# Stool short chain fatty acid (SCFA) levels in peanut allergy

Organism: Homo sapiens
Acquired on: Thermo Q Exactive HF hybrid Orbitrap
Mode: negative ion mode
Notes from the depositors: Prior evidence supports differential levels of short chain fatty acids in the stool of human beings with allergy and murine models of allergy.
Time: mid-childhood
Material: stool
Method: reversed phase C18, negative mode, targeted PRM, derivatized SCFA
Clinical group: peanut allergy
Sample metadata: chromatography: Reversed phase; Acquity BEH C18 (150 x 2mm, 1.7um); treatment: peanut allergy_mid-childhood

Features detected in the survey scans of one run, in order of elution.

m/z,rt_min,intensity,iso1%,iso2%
320.958,5.46,1.4e4,-,-
193.815,5.46,7.9e3,-,-
368.990,5.47,1.3e4,-,-
262.041,5.47,1.3e4,-,-
342.004,5.47,9.1e3,-,-
394.938,5.47,7.9e3,-,-
256.889,5.47,7.1e3,-,-
154.014,5.47,1.4e4,-,-
291.007,5.47,9.7e3,-,-
225.064,5.47,8.9e3,-,-
294.110,5.47,7.8e3,-,-
276.992,5.47,7.6e3,-,-
360.105,5.47,6.4e3,-,-
207.012,5.48,8.5e3,-,-
204.936,5.48,7.1e3,-,-
273.885,5.48,5.9e3,-,-
235.992,5.48,2.8e4,-,-
195.924,5.48,7.1e3,-,-
191.931,5.48,6.2e3,-,-
249.964,5.48,6.1e3,-,-
181.009,5.48,6.0e3,-,-
207.877,5.49,1.2e4,-,-
175.886,5.49,6.0e3,-,-
336.132,5.49,7.0e3,-,-
249.942,5.49,6.3e3,-,-
179.997,5.49,1.1e4,-,-
397.826,5.49,7.8e3,-,-
306.121,5.49,7.8e3,-,-
208.840,5.49,7.4e3,-,-
252.995,5.49,6.9e3,-,-
161.045,5.49,6.5e3,-,-
173.081,5.50,1.7e4,-,-
357.857,5.50,7.6e3,-,-
271.021,5.50,7.1e3,-,-
353.857,5.50,8.9e3,-,-
248.900,5.50,6.9e3,-,-
299.828,5.50,6.7e3,-,-
164.046,5.51,7.1e3,-,-
191.931,5.51,6.6e3,-,-
181.038,5.51,1.4e4,-,-
227.966,5.51,7.9e3,-,-
363.869,5.51,6.8e3,-,-
314.935,5.51,6.3e3,-,-
306.903,5.52,7.8e3,-,-
218.015,5.52,1.8e4,-,-
304.906,5.52,1.3e4,-,-
248.029,5.52,1.5e4,-,-
278.930,5.53,1.9e4,-,-
222.911,5.53,7.0e3,-,-
204.936,5.53,6.0e3,-,-
207.877,5.53,1.2e4,-,-
259.934,5.53,8.2e3,-,-
200.919,5.53,8.1e3,-,-
174.828,5.53,6.5e3,-,-
443.866,5.54,1.1e4,-,-
228.963,5.54,8.5e3,-,-
323.901,5.54,6.1e3,-,-
150.998,5.54,5.9e3,-,-
225.062,5.55,8.7e3,-,-
267.887,5.55,7.1e3,-,-
264.889,5.55,6.9e3,-,-
252.995,5.55,6.7e3,-,-
233.856,5.55,6.2e3,-,-
182.045,5.55,9.6e3,-,-
174.997,5.55,9.0e3,-,-
209.929,5.55,6.8e3,-,-
228.994,5.55,6.0e3,-,-
209.921,5.56,1.6e4,-,-
418.846,5.56,6.1e3,-,-
360.105,5.56,6.4e3,-,-
368.890,5.56,6.3e3,-,-
314.100,5.57,9.3e3,-,-
179.998,5.57,8.5e3,-,-
178.025,5.57,6.5e3,-,-
313.032,5.57,6.5e3,-,-
299.016,5.57,1.1e4,-,-
174.914,5.57,9.3e3,-,-
174.828,5.57,6.5e3,-,-
168.980,5.57,6.2e3,-,-
320.050,5.58,1.6e4,-,-
302.991,5.58,7.1e3,-,-
161.002,5.58,6.8e3,-,-
175.968,5.58,6.8e3,-,-
225.846,5.58,6.4e3,-,-
177.040,5.59,7.0e3,-,-
273.923,5.59,6.3e3,-,-
375.142,5.60,8.9e3,-,-
191.931,5.60,6.2e3,-,-
317.830,5.60,5.9e3,-,-
329.137,5.60,8.8e3,-,-
294.986,5.60,8.8e3,-,-
320.904,5.60,6.7e3,-,-
175.886,5.60,6.0e3,-,-
318.875,5.60,7.3e3,-,-
355.855,5.60,5.9e3,-,-
235.992,5.61,2.6e4,-,-
228.994,5.61,6.5e3,-,-
249.964,5.62,7.1e3,-,-
178.993,5.62,6.5e3,-,-
209.921,5.63,1.7e4,-,-
207.008,5.63,6.8e3,-,-
369.861,5.63,6.7e3,-,-
186.914,5.63,6.5e3,-,-
341.906,5.63,6.0e3,-,-
235.863,5.63,1.8e4,-,-
207.879,5.63,7.3e3,-,-
346.116,5.63,6.4e3,-,-
187.038,5.64,7.8e3,-,-
315.833,5.65,8.1e3,-,-
180.923,5.65,2.0e4,-,-
176.951,5.65,9.2e3,-,-
367.003,5.65,7.2e3,-,-
175.968,5.65,7.0e3,-,-
210.983,5.65,6.2e3,-,-
272.899,5.66,9.8e3,-,-
291.007,5.66,7.7e3,-,-
191.019,5.67,1.1e4,-,-
222.899,5.67,8.4e3,-,-
221.024,5.67,7.0e3,-,-
319.809,5.67,6.5e3,-,-
233.004,5.67,9.2e3,-,-
174.998,5.67,8.4e3,-,-
159.886,5.67,7.3e3,-,-
411.855,5.67,6.2e3,-,-
249.942,5.67,6.1e3,-,-
270.126,5.68,1.8e4,-,-
193.815,5.68,6.0e3,-,-
236.759,5.68,1.4e4,-,-
289.937,5.68,9.8e3,-,-
248.900,5.68,9.1e3,-,-
154.897,5.68,7.1e3,-,-
203.013,5.68,7.0e3,-,-
252.994,5.68,6.9e3,-,-
264.934,5.69,9.7e3,-,-
187.894,5.69,7.6e3,-,-
235.056,5.69,1.8e4,-,-
159.981,5.69,1.3e4,-,-
235.003,5.69,1.2e4,-,-
353.857,5.69,1.2e4,-,-
209.929,5.70,9.2e3,-,-
232.988,5.70,2.1e4,-,-
259.036,5.70,2.0e4,-,-
237.035,5.70,1.4e4,-,-
219.008,5.70,1.0e4,-,-
172.867,5.70,8.5e3,-,-
176.817,5.71,2.6e4,-,-
343.002,5.71,1.6e4,-,-
290.968,5.71,1.4e4,-,-
243.947,5.71,1.3e4,-,-
340.003,5.71,8.9e3,-,-
182.896,5.71,8.7e3,-,-
446.906,5.71,1.7e4,-,-
181.080,5.71,1.6e4,-,-
312.908,5.71,1.2e4,-,-
314.874,5.71,1.2e4,-,-
235.113,5.71,1.2e4,-,-
236.046,5.72,2.4e4,-,-
228.908,5.72,1.8e4,-,-
477.973,5.72,1.6e4,-,-
333.967,5.72,1.5e4,-,-
195.108,5.72,1.4e4,-,-
323.136,5.72,1.2e4,-,-
374.907,5.72,9.4e3,-,-
196.343,5.72,9.3e3,-,-
194.905,5.72,9.0e3,-,-
209.921,5.72,1.7e4,-,-
150.019,5.72,1.4e4,-,-
393.144,5.72,1.1e4,-,-
184.896,5.72,1.1e4,-,-
197.811,5.72,1.1e4,-,-
337.889,5.72,1.0e4,-,-
300.996,5.72,2.6e4,-,-
179.065,5.72,1.3e4,-,-
336.859,5.72,1.0e4,-,-
174.997,5.72,9.5e3,-,-
153.063,5.73,2.3e4,-,-
452.067,5.73,2.1e4,-,-
305.994,5.73,1.7e4,-,-
241.066,5.73,1.6e4,-,-
399.957,5.73,1.4e4,-,-
449.048,5.73,1.2e4,-,-
185.006,5.73,1.0e4,-,-
234.985,5.73,9.8e3,-,-
233.946,5.73,2.8e4,-,-
295.982,5.73,2.4e4,-,-
288.972,5.73,2.0e4,-,-
269.006,5.73,1.6e4,-,-
239.014,5.73,1.6e4,-,-
297.001,5.73,1.4e4,-,-
207.877,5.73,1.4e4,-,-
266.067,5.73,1.3e4,-,-
193.049,5.73,1.3e4,-,-
347.955,5.73,1.1e4,-,-
371.983,5.73,1.1e4,-,-
234.043,5.74,1.3e4,-,-
174.914,5.74,1.3e4,-,-
178.815,5.74,2.6e4,-,-
190.947,5.74,2.1e4,-,-
162.998,5.74,2.0e4,-,-
360.132,5.74,2.0e4,-,-
